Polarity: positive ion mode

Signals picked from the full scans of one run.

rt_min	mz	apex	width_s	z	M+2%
10.20	113.969	5.7e1	4	-	-
10.20	186.966	4.9e1	4	-	-
10.20	184.990	2.4e1	15	-	-
10.20	297.247	2.2e1	5	-	-
10.21	295.231	1.6e1	4	-	-
10.22	128.956	4.8e1	21	-	-
10.22	487.253	1.8e1	5	-	-
10.23	154.993	1.6e1	5	-	-
10.24	1032.536	2.3e1	5	-	-
10.26	186.961	4.4e1	10	-	-
10.27	135.118	3.9e1	5	-	-
10.27	184.994	2.2e1	6	-	-
10.27	158.007	2.8e1	6	-	-
10.27	332.289	1.6e1	2	-	-
10.29	191.184	3.7e1	6	-	-
10.29	297.248	3.1e1	2	-	-
10.30	141.965	4.0e1	6	-	-
10.31	700.370	3.3e1	4	-	-
10.31	705.347	2.4e1	4	-	-
10.32	367.151	7.2e1	6	2	-
10.33	261.230	4.4e1	6	-	-
10.33	366.151	3.6e1	6	2	-
10.33	704.344	2.2e1	3	-	-
10.33	241.890	1.8e1	8	-	-
10.33	515.330	2.7e1	6	-	-
10.33	705.835	1.6e1	5	1	-
10.34	677.387	3.3e1	5	-	-
10.34	367.650	2.9e1	4	-	-
10.34	701.359	2.0e1	4	-	-
10.34	571.251	1.8e1	4	-	-
10.35	498.326	3.4e1	7	-	-
10.35	368.656	2.4e1	6	-	-
10.36	404.344	3.9e1	8	1	-
10.38	1032.535	1.6e1	3	-	-
10.38	474.265	1.5e1	6	-	-
10.40	381.269	6.3e1	6	-	-
10.40	376.311	2.2e1	5	-	-
10.40	341.275	1.6e1	4	-	-
10.41	390.327	7.1e1	7	-	-
10.41	241.889	2.1e1	13	-	-
10.43	141.961	3.8e1	6	-	-
10.44	1032.545	2.5e1	4	1	-
10.47	111.522	2.6e1	16	-	-
10.48	213.153	3.0e1	5	-	-
10.48	617.235	1.6e1	3	-	-
10.49	143.964	1.8e1	8	-	-
10.50	186.963	4.4e1	11	-	-
10.50	181.126	3.0e1	6	-	-
10.50	184.988	2.5e1	6	-	-
10.53	111.987	2.5e1	23	-	-
10.55	154.993	2.5e1	6	-	-
10.55	158.009	2.0e1	5	-	-
10.56	415.218	1.9e1	8	-	-
10.58	368.151	6.6e1	7	2	-
10.58	728.305	2.2e1	6	1	-
10.58	365.656	2.1e1	7	-	-
10.58	668.353	2.1e1	3	-	-
10.58	263.238	1.9e1	3	-	-
10.59	1044.028	4.7e1	5	1	-
10.59	1370.781	4.1e1	5	1	-
10.59	703.850	2.3e1	3	-	-
10.59	723.439	2.2e1	3	-	-
10.59	568.231	2.0e1	3	-	-
10.59	1376.766	1.9e1	3	-	-
10.60	702.351	4.5e1	6	-	-
10.60	1375.740	3.0e1	5	-	-
10.60	772.296	2.4e1	4	-	-
10.60	366.650	2.4e1	5	-	-
10.60	577.286	1.7e1	5	-	-
10.60	569.252	3.6e1	6	-	-
10.60	1042.531	2.6e1	5	2	-
10.60	779.312	2.5e1	7	-	-
10.61	722.438	5.2e1	5	-	-
10.61	243.217	5.1e1	6	-	-
10.61	293.215	3.7e1	7	-	-
10.61	715.335	3.5e1	6	1	-
10.61	709.433	3.4e1	5	-	-
10.61	286.126	2.6e1	15	2	-
10.61	573.241	1.6e1	4	-	-
10.62	366.151	5.8e1	7	-	-
10.62	733.298	4.9e1	5	-	-
10.62	1044.519	3.7e1	3	1	-
10.62	595.291	3.0e1	6	-	-
10.62	263.244	1.7e1	5	-	-
10.63	696.417	7.0e1	7	-	-
10.64	468.319	3.8e1	4	-	-
10.64	729.338	1.6e1	3	-	-
10.66	143.966	2.5e1	7	-	-
10.66	450.232	2.0e1	3	-	-
10.66	130.016	1.8e1	6	-	-
10.67	458.274	3.1e1	7	1	-
10.68	469.146	1.7e1	7	-	-
10.68	113.020	1.7e1	10	-	-
10.69	498.263	2.1e1	4	-	-
10.69	575.209	2.0e1	4	-	-
10.71	286.627	4.2e1	6	-	-
10.71	186.961	4.0e1	4	-	-
10.71	158.006	1.9e1	6	-	-
10.71	544.787	1.8e1	6	-	-
10.72	452.246	6.2e1	5	-	-
